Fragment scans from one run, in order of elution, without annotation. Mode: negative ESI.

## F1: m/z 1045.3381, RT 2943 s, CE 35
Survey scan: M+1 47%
306.1591, 13%;
654.2782, 9%;
658.2273, 6%;
720.3642, 25%;
738.1718, 100%;
869.2113, 36%;
909.3379, 7%;
927.3928, 6%;
1009.3044, 8%;
1027.2693, 26%

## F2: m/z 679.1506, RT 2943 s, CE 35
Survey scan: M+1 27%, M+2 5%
359.1035, 8%;
620.3528, 6%;
635.2214, 4%;
636.5340, 26%;
637.3461, 100%;
648.3006, 10%;
662.4269, 6%

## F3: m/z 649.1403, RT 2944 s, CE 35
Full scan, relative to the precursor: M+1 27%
306.2964, 42%;
337.3121, 40%;
339.3736, 49%;
457.0113, 52%;
472.3067, 59%;
499.5557, 71%;
517.1848, 100%;
589.2271, 80%;
605.1575, 40%;
631.1196, 37%

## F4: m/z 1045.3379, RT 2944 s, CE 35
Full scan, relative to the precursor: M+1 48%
306.2051, 41%;
678.1630, 9%;
720.3369, 36%;
738.2778, 100%;
772.1229, 13%;
869.4403, 61%;
871.2307, 11%;
916.2126, 31%;
1009.5256, 16%;
1027.2687, 58%

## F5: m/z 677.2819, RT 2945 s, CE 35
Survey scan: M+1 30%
520.3705, 10%;
585.3177, 21%;
617.3665, 70%;
627.3947, 13%;
645.3130, 100%;
659.3071, 25%

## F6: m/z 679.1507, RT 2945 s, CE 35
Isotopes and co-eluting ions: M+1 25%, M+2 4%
359.1636, 21%;
549.4132, 5%;
620.3846, 8%;
635.3751, 4%;
636.3318, 7%;
637.2218, 100%;
648.4041, 11%;
663.3583, 5%

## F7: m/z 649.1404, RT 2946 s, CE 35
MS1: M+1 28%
356.7092, 28%;
473.5495, 38%;
517.4797, 39%;
546.9506, 39%;
588.2361, 27%;
589.3380, 100%;
604.1954, 32%;
605.3112, 66%;
607.2386, 92%;
631.3955, 40%

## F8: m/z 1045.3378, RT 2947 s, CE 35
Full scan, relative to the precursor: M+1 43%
306.1525, 40%;
720.3593, 26%;
738.1267, 100%;
739.2217, 20%;
772.6591, 11%;
869.3730, 40%;
870.4108, 23%;
871.5443, 14%;
872.4648, 19%;
1009.6095, 17%

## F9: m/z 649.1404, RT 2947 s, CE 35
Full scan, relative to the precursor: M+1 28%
458.7632, 24%;
512.3874, 26%;
518.7264, 26%;
547.5337, 40%;
589.0118, 61%;
590.2795, 100%;
607.2609, 29%;
608.2464, 48%;
631.4402, 37%;
632.5410, 46%

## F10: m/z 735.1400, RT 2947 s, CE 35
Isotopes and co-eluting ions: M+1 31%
647.1995, 100%;
690.3273, 6%

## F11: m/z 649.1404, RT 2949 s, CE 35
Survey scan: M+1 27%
517.2338, 22%;
530.4728, 12%;
547.3320, 7%;
587.0757, 18%;
588.2610, 100%;
589.3702, 57%;
605.4180, 27%;
606.3825, 54%;
607.3077, 75%;
631.4411, 19%

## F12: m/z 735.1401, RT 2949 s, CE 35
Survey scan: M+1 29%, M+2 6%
647.2100, 100%

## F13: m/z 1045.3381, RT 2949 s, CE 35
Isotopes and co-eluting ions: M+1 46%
306.0956, 30%;
738.1507, 100%;
739.2510, 78%;
869.2935, 27%;
870.3450, 53%;
872.4888, 20%;
916.7523, 19%;
917.4840, 28%;
1027.2345, 19%;
1028.3329, 21%

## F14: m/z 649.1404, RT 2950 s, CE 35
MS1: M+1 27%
489.0653, 16%;
517.3515, 16%;
564.2968, 16%;
588.3617, 35%;
589.6919, 86%;
590.3403, 71%;
606.3221, 53%;
607.0311, 30%;
608.2170, 100%;
631.3814, 63%

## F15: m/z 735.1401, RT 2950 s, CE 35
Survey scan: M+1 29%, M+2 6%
550.2997, 5%;
647.1134, 5%;
648.2626, 100%;
692.1210, 7%

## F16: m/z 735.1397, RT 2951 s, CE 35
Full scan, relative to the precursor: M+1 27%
647.2271, 100%

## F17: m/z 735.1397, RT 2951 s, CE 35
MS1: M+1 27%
647.3170, 13%;
648.2890, 100%

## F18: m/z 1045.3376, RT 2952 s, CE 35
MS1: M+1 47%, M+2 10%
306.0945, 40%;
738.1259, 100%;
739.0774, 33%;
869.3711, 30%;
870.2966, 22%;
872.5078, 15%;
916.3243, 10%;
1009.3906, 11%;
1010.2935, 11%;
1028.2797, 21%

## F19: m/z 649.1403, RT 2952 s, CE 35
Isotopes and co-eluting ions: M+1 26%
587.7604, 4%;
588.9329, 13%;
590.2224, 100%;
607.4512, 15%;
608.3578, 41%;
631.5716, 5%

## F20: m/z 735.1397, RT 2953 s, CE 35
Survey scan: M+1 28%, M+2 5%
647.1855, 10%;
648.2123, 100%

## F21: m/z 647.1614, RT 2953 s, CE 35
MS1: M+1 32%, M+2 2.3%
587.2546, 100%;
605.2301, 50%

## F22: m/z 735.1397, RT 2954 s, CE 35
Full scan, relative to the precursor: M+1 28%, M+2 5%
647.2042, 6%;
648.3149, 10%;
649.3233, 100%;
651.3204, 4%;
693.1292, 5%

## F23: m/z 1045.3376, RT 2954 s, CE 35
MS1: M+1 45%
306.0881, 83%;
307.1505, 19%;
720.3906, 20%;
721.5860, 22%;
738.1355, 100%;
739.1440, 100%;
740.1597, 28%;
870.1814, 38%;
871.2360, 26%;
1029.2520, 42%

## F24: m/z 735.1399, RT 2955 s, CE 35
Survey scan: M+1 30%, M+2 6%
647.2856, 9%;
648.3641, 15%;
649.2310, 100%;
693.1967, 6%

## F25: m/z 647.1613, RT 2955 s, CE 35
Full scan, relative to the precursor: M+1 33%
587.2492, 100%;
605.2414, 44%

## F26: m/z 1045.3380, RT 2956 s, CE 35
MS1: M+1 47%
305.9988, 75%;
308.2259, 22%;
721.1898, 17%;
722.3901, 34%;
738.3028, 48%;
739.1375, 97%;
740.2126, 100%;
871.3508, 50%;
1028.4637, 23%;
1029.2566, 32%

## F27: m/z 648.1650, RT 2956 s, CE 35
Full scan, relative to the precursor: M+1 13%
587.3046, 97%;
588.2376, 100%;
605.2338, 52%;
606.2230, 50%

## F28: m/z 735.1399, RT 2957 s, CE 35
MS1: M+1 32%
647.2282, 13%;
648.3260, 14%;
649.2896, 100%

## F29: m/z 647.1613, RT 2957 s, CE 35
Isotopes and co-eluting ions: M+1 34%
587.2614, 100%;
605.2298, 42%

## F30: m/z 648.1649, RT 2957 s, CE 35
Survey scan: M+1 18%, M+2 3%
587.2918, 90%;
588.2617, 100%;
605.2435, 44%;
606.2617, 50%

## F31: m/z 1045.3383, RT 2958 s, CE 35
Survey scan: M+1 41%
306.2511, 56%;
660.3074, 32%;
720.3079, 27%;
722.0585, 66%;
738.8018, 50%;
740.2269, 100%;
789.2227, 26%;
871.3284, 55%;
1011.3112, 26%;
1029.1665, 70%

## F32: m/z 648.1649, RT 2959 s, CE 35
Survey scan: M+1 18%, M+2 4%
587.3082, 55%;
588.2425, 100%;
605.2131, 25%;
606.2430, 43%

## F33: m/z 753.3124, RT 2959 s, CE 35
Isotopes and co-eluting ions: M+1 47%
557.3742, 5%;
563.3618, 5%;
593.3630, 6%;
611.2155, 21%;
657.3408, 8%;
687.2910, 36%;
699.3439, 7%;
705.2502, 54%;
717.3057, 53%;
735.2576, 100%

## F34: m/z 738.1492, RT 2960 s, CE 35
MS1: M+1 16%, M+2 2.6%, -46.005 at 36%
306.2354, 9%;
564.2723, 11%;
620.3423, 9%;
648.2580, 15%;
649.2433, 9%;
650.2335, 100%;
720.2781, 4%

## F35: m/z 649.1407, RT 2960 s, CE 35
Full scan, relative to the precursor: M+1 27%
441.2014, 26%;
475.4763, 13%;
589.3640, 40%;
590.4529, 100%;
591.3677, 58%;
604.4113, 12%;
608.5755, 33%;
609.3699, 58%;
632.5314, 21%;
633.5121, 28%

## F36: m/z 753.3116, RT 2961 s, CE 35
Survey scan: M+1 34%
509.3146, 4%;
557.2656, 5%;
593.3203, 5%;
611.2238, 20%;
657.4344, 8%;
687.3388, 32%;
699.4026, 5%;
705.2651, 42%;
717.3934, 50%;
735.3336, 100%

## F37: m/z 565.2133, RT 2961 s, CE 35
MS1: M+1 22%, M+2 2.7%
269.1718, 100%;
270.1952, 71%;
271.0854, 65%;
311.1404, 11%;
385.2272, 10%;
403.0505, 12%;
431.1873, 13%;
432.1656, 14%;
433.3144, 32%;
521.3802, 97%

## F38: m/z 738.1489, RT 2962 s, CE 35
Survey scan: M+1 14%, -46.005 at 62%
306.0768, 13%;
564.3439, 5%;
620.3449, 9%;
648.3385, 30%;
649.4002, 19%;
650.3963, 100%;
693.8549, 7%;
719.9985, 5%

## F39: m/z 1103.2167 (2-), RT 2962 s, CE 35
504.1115, 72%;
569.3811, 45%;
778.5112, 30%;
796.3192, 100%;
843.2104, 42%;
973.8479, 30%;
974.5562, 36%;
1067.2061, 94%;
1072.9299, 47%;
1085.2499, 36%

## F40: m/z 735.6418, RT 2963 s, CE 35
647.1653, 100%

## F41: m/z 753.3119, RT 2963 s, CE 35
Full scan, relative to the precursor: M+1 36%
539.2783, 4%;
563.3802, 5%;
593.3790, 5%;
611.2693, 17%;
657.4395, 8%;
687.3229, 35%;
699.4564, 5%;
705.2491, 47%;
717.4086, 53%;
735.2701, 100%

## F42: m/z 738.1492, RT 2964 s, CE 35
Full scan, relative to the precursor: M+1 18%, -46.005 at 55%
306.2269, 6%;
620.3246, 4%;
648.2069, 13%;
649.3798, 20%;
650.3083, 100%;
694.4766, 5%;
719.7126, 4%;
720.4849, 5%

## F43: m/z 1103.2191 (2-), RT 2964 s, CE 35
533.3755, 46%;
537.9338, 35%;
711.6531, 66%;
794.1019, 44%;
795.8002, 51%;
796.4214, 54%;
830.4467, 25%;
1043.1772, 34%;
1073.4269, 51%;
1085.5894, 100%

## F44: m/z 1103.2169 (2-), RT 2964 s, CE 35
504.0511, 31%;
506.0275, 35%;
796.1981, 64%;
941.5762, 53%;
972.2502, 30%;
973.2019, 41%;
1054.4347, 40%;
1072.7834, 37%;
1084.4092, 76%;
1085.5479, 100%

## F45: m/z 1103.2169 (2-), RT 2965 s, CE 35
731.0763, 60%;
796.6205, 93%;
928.6659, 49%;
941.6064, 83%;
973.7156, 100%;
1024.6888, 88%;
1073.1694, 81%;
1085.6046, 55%;
1086.3774, 49%;
1282.4956, 54%

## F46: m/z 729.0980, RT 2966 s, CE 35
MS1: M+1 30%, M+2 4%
415.1368, 5%;
643.1754, 36%;
685.1834, 100%

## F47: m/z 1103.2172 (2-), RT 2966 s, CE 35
486.3105, 34%;
537.4736, 42%;
538.4347, 29%;
569.1316, 32%;
711.3199, 60%;
795.4810, 59%;
907.5765, 59%;
973.4048, 84%;
1084.4884, 100%;
1085.2195, 58%

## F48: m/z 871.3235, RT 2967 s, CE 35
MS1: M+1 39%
306.1728, 38%;
311.1752, 42%;
312.2050, 20%;
510.3488, 25%;
557.2506, 18%;
558.2381, 46%;
564.3203, 22%;
598.2404, 100%;
742.4199, 73%;
853.4051, 64%

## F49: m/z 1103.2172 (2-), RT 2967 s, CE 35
506.3796, 47%;
690.4557, 22%;
701.3982, 41%;
794.0197, 19%;
796.3796, 46%;
866.5299, 21%;
922.2714, 19%;
941.4496, 100%;
974.2523, 71%;
1085.2175, 78%

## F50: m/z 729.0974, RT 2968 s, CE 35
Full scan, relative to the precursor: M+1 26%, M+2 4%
415.1547, 4%;
643.1588, 35%;
685.1836, 100%

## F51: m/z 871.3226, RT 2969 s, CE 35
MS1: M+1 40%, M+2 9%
306.2170, 48%;
311.1219, 56%;
510.3522, 26%;
558.2582, 47%;
564.3141, 43%;
598.3749, 100%;
741.8795, 38%;
742.5061, 71%;
852.5491, 32%;
853.4228, 60%

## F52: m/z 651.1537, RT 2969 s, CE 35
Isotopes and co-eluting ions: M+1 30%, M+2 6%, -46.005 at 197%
458.1660, 24%;
474.5470, 22%;
535.8505, 22%;
549.3651, 40%;
590.4479, 100%;
591.3666, 86%;
606.2442, 18%;
608.3632, 36%;
609.5289, 61%;
632.8721, 32%

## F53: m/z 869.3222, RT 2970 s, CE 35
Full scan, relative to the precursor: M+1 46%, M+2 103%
311.1157, 100%;
361.2828, 22%;
509.3659, 67%;
539.3335, 28%;
557.2744, 89%;
596.3117, 24%;
707.2527, 27%;
740.3346, 22%;
821.3751, 18%;
851.4074, 39%

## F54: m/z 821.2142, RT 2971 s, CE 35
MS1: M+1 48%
777.2339, 100%

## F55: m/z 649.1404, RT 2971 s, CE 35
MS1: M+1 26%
587.6263, 14%;
588.4034, 27%;
589.3525, 17%;
590.5377, 31%;
591.2620, 86%;
605.4511, 18%;
607.3339, 16%;
608.4796, 21%;
609.3386, 100%;
633.3602, 26%

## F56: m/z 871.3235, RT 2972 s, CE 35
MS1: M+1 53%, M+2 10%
272.1871, 27%;
306.1867, 46%;
311.1089, 21%;
510.4573, 14%;
558.2827, 18%;
564.2946, 45%;
566.3477, 15%;
598.2738, 100%;
742.3361, 90%;
853.1490, 75%

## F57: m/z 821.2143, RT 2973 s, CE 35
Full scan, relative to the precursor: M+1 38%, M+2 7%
777.2672, 100%

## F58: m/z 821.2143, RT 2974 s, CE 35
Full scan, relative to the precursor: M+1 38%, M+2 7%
777.2722, 100%;
778.2892, 31%

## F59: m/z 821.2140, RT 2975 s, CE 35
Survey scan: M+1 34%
777.2772, 100%

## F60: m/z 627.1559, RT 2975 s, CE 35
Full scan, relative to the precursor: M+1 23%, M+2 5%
399.2168, 5%;
417.2015, 96%;
418.2062, 15%;
457.3618, 4%;
583.2120, 100%;
584.2582, 17%;
609.3452, 19%;
610.4918, 4%

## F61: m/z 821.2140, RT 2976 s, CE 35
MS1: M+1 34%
777.2626, 100%;
778.2916, 14%

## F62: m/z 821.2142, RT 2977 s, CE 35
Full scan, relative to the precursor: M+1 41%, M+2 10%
777.2775, 100%;
778.2233, 5%

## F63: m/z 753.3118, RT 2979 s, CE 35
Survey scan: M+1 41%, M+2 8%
558.2939, 12%;
612.2459, 16%;
658.3633, 12%;
687.4755, 10%;
688.4171, 32%;
705.3838, 14%;
706.2910, 75%;
718.3104, 33%;
735.5378, 26%;
736.2842, 100%

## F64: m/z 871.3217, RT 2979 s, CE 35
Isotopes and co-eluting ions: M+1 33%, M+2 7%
272.2167, 30%;
306.1181, 100%;
564.2816, 100%;
565.2171, 16%;
598.2818, 72%;
742.2897, 77%;
743.4011, 19%;
827.4203, 13%;
853.3108, 53%;
854.3853, 16%

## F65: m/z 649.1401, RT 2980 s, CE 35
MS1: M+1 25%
473.2534, 9%;
587.2221, 11%;
588.2402, 59%;
589.3106, 100%;
605.1944, 52%;
606.2761, 46%;
607.3209, 97%

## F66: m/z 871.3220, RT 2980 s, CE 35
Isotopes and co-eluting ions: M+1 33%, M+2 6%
272.1305, 27%;
306.1381, 100%;
564.2286, 89%;
565.2445, 17%;
598.2505, 62%;
599.3360, 12%;
742.3180, 76%;
743.3857, 18%;
853.3347, 58%;
854.3619, 22%

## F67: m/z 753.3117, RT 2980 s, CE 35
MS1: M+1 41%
557.2722, 12%;
611.2751, 15%;
687.3106, 16%;
688.3993, 30%;
705.2837, 47%;
706.2820, 63%;
717.2830, 19%;
718.3994, 32%;
735.2819, 69%;
736.2789, 100%

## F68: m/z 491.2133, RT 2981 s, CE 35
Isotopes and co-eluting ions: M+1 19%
306.2007, 8%;
431.2910, 7%;
444.4206, 8%;
445.2783, 100%;
473.2561, 13%

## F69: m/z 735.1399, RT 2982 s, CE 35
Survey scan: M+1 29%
647.1899, 100%;
690.8615, 4%

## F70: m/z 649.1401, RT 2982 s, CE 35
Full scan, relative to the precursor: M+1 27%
473.4164, 5%;
587.3566, 14%;
588.2794, 33%;
589.3289, 92%;
605.3567, 24%;
606.2404, 38%;
607.2820, 100%;
631.4627, 5%

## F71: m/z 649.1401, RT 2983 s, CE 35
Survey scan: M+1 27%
473.3508, 38%;
474.3229, 12%;
517.5996, 14%;
588.5905, 26%;
589.3281, 42%;
590.3724, 98%;
606.1970, 17%;
607.3765, 25%;
608.3616, 100%;
631.3026, 12%

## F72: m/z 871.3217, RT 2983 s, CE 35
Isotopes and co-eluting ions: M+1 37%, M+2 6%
254.1429, 14%;
272.1101, 27%;
306.1174, 100%;
564.2544, 94%;
598.2743, 74%;
599.3659, 13%;
742.3012, 92%;
743.4524, 14%;
853.3257, 64%;
854.3062, 18%

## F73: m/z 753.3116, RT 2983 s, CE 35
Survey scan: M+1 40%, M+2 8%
510.3988, 10%;
540.3726, 10%;
558.3252, 13%;
612.2817, 14%;
658.3506, 8%;
688.3633, 33%;
705.6107, 11%;
706.3740, 71%;
718.4039, 36%;
736.3329, 100%

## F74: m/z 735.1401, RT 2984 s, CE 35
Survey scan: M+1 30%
647.1844, 100%;
690.8859, 6%

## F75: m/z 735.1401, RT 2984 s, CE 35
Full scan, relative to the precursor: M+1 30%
563.3294, 6%;
564.3408, 6%;
648.2029, 100%

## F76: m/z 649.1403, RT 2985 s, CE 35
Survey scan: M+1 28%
473.3811, 8%;
587.1598, 12%;
588.2477, 39%;
589.3143, 100%;
605.2449, 12%;
606.3942, 45%;
607.2657, 90%;
631.3389, 4%

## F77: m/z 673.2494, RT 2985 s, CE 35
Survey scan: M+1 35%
311.1040, 100%;
347.2214, 9%;
361.2153, 12%

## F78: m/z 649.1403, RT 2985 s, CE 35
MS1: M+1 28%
374.4076, 9%;
473.3972, 38%;
588.2596, 21%;
589.3641, 57%;
590.3596, 83%;
605.6509, 8%;
606.3801, 23%;
607.3071, 44%;
608.3318, 100%;
635.3557, 9%

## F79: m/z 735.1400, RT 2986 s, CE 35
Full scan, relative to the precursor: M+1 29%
647.2007, 100%;
690.9417, 5%

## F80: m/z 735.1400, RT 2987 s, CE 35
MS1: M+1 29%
647.1520, 8%;
648.2094, 100%

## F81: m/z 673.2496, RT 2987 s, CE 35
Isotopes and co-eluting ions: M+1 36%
311.1005, 100%;
347.1609, 9%;
361.3212, 11%

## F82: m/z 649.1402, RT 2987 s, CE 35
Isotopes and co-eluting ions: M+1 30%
473.4684, 34%;
535.8802, 16%;
588.1771, 17%;
589.2645, 24%;
590.2980, 95%;
606.1965, 46%;
607.3610, 60%;
608.3348, 100%;
631.3415, 28%;
632.4201, 11%

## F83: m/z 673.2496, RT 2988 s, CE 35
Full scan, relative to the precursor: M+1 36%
311.1046, 100%;
312.1485, 45%;
347.2490, 7%;
348.2935, 5%;
361.2562, 11%;
362.2297, 7%

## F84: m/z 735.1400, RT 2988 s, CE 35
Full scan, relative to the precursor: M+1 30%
607.1307, 8%;
647.5717, 29%;
648.3509, 100%;
692.0612, 7%

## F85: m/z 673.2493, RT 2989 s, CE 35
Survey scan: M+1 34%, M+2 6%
311.1683, 100%;
347.2875, 10%;
361.1901, 12%

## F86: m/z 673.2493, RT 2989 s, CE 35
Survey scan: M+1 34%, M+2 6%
311.1009, 100%;
312.1460, 25%;
347.1956, 9%;
361.2524, 12%;
362.2839, 4%

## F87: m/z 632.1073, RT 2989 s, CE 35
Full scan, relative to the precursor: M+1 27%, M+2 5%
426.1828, 100%;
452.1710, 8%;
470.0327, 59%;
512.1115, 5%

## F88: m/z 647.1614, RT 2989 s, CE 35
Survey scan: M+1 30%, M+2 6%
587.2526, 69%;
605.2548, 100%

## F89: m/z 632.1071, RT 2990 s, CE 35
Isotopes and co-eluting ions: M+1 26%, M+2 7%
426.1664, 100%;
452.1168, 7%;
470.0061, 63%;
512.0285, 6%

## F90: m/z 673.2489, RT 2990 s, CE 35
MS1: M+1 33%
311.1195, 100%;
312.1299, 28%;
347.2001, 9%;
361.2100, 12%;
362.2412, 4%

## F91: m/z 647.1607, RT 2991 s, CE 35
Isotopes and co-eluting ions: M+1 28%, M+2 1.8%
587.2746, 72%;
605.2335, 100%

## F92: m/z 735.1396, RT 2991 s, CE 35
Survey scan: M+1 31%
561.2371, 100%;
575.2377, 28%;
607.1733, 10%;
608.1880, 18%;
648.1874, 16%;
649.2622, 85%;
673.7305, 12%;
692.7186, 9%;
693.3852, 17%;
719.4568, 20%

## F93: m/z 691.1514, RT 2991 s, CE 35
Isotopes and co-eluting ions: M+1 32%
269.1147, 7%;
493.2133, 4%;
545.2118, 39%;
563.2531, 100%;
647.4254, 5%

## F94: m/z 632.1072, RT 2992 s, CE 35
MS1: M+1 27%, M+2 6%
426.1597, 100%;
452.1486, 8%;
470.0270, 62%;
512.0369, 6%

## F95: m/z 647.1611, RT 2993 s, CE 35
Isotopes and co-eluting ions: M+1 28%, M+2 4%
587.3580, 64%;
605.2415, 100%

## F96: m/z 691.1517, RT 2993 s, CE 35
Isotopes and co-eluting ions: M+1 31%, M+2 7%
269.1166, 9%;
493.1916, 10%;
511.1396, 5%;
545.3229, 48%;
563.2857, 100%;
594.2165, 4%;
647.2154, 23%;
654.2053, 5%

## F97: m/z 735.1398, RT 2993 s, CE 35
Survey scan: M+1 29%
561.3255, 100%;
575.1611, 19%;
607.3296, 20%;
608.3000, 29%;
614.9771, 9%;
647.4526, 16%;
649.2045, 91%;
674.2999, 8%;
693.0480, 15%;
719.1675, 17%

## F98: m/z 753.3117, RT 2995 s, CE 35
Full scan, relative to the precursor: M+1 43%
509.3602, 19%;
539.2690, 12%;
557.2613, 16%;
611.2874, 18%;
657.3610, 10%;
687.2829, 37%;
705.3663, 80%;
717.2701, 33%;
734.7835, 10%;
735.3997, 100%

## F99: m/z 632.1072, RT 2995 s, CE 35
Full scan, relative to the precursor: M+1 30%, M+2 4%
426.1475, 100%;
427.1432, 30%;
452.0817, 8%;
470.0291, 68%;
471.1030, 21%;
512.0160, 8%

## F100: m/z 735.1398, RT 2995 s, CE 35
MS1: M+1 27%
259.2205, 12%;
293.2485, 8%;
561.2302, 100%;
575.2364, 36%;
607.1996, 23%;
608.2084, 57%;
648.4080, 13%;
649.3239, 76%;
693.3768, 12%;
719.3188, 16%

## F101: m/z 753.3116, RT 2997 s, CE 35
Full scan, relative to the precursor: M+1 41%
509.3600, 19%;
539.3417, 15%;
557.2505, 20%;
563.3865, 6%;
611.2180, 18%;
657.4359, 9%;
687.3640, 32%;
705.2409, 92%;
717.3925, 31%;
735.2266, 100%

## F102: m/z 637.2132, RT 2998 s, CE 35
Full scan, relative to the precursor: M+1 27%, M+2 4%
439.2345, 48%;
457.2103, 81%;
593.2525, 100%

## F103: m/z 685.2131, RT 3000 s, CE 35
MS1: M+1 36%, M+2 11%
311.1822, 100%;
325.1620, 4%;
343.2982, 6%;
355.1705, 50%;
373.2358, 39%;
523.4780, 5%;
655.2731, 21%;
667.2360, 99%

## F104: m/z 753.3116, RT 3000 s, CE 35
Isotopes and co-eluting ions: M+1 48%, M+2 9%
509.4042, 24%;
539.3018, 17%;
557.2332, 20%;
563.3719, 7%;
611.3118, 19%;
657.3812, 12%;
687.3260, 32%;
705.2880, 90%;
717.3061, 28%;
735.2682, 100%

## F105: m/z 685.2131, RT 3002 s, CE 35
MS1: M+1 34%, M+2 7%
311.1067, 100%;
355.1485, 53%;
373.1633, 39%;
655.2208, 18%;
667.2709, 96%

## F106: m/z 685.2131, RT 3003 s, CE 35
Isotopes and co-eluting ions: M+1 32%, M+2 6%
311.1068, 98%;
343.2894, 6%;
355.1580, 50%;
373.2356, 39%;
655.3384, 19%;
667.2556, 100%

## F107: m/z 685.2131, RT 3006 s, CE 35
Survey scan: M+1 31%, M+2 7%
311.1023, 69%;
312.2054, 38%;
355.1956, 25%;
356.2233, 27%;
373.2509, 22%;
374.2841, 26%;
655.6003, 6%;
656.4241, 15%;
667.5755, 18%;
668.3658, 100%

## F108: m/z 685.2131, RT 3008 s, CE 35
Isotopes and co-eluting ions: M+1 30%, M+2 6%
311.0959, 83%;
312.2033, 40%;
355.2330, 30%;
356.3256, 26%;
373.1742, 38%;
374.2139, 21%;
655.2318, 6%;
656.3699, 13%;
667.2299, 46%;
668.3390, 100%

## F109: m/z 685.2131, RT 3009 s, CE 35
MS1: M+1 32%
311.1042, 72%;
312.1002, 42%;
355.1786, 29%;
356.1920, 22%;
373.1568, 28%;
374.2668, 23%;
655.5248, 9%;
656.3849, 13%;
667.2745, 32%;
668.3375, 100%

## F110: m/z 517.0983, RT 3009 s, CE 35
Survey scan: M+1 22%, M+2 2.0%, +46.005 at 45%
314.2635, 37%;
318.0981, 43%;
356.2231, 26%;
381.2728, 28%;
385.1941, 33%;
432.4230, 41%;
474.2410, 100%;
481.3497, 34%;
495.6961, 39%;
499.6013, 25%

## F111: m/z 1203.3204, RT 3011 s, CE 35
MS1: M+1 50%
711.7822, 20%;
827.1942, 40%;
861.2183, 100%;
891.2140, 36%;
1011.4423, 34%;
1022.5120, 55%;
1023.3691, 88%;
1027.4429, 25%;
1184.9050, 24%;
1185.5762, 25%

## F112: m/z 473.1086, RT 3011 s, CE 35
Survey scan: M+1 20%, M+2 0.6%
268.1160, 39%;
269.0795, 100%;
270.0855, 18%;
311.0990, 7%

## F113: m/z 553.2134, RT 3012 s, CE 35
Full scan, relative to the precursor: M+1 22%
300.8884, 14%;
352.2516, 23%;
373.2700, 13%;
399.0499, 20%;
417.2275, 40%;
491.2591, 11%;
509.3281, 100%;
517.3793, 40%;
535.4283, 48%;
543.8962, 24%

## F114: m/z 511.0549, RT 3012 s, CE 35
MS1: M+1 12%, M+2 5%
240.9902, 100%;
269.1531, 9%

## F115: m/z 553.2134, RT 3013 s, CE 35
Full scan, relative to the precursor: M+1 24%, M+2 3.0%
241.0022, 14%;
269.2664, 19%;
272.1957, 22%;
309.1496, 15%;
385.3436, 18%;
455.2184, 19%;
505.2310, 41%;
509.4151, 100%;
523.3480, 18%;
535.1465, 30%

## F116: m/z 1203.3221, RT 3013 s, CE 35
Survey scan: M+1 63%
353.1084, 37%;
497.3094, 38%;
681.2812, 23%;
693.1181, 36%;
827.2144, 59%;
861.4432, 22%;
873.2784, 19%;
891.4509, 100%;
1023.2659, 71%;
1159.5625, 24%

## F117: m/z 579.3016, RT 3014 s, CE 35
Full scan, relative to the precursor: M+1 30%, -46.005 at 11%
373.2129, 100%;
399.2607, 5%;
493.1488, 13%;
533.3743, 7%;
535.3026, 42%;
559.3256, 9%;
561.1890, 9%

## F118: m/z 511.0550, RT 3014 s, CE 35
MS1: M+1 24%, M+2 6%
240.9802, 100%;
269.0538, 9%

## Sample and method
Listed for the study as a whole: Petroselinum crispum, blank sample
Mass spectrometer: LTQ-FT (Thermo Fisher Scientific)
Run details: tissue: root; treatment: cultivation shelf grown; organism: Petroselinum crispum
Data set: LC-MS analysis of parsley
Accession: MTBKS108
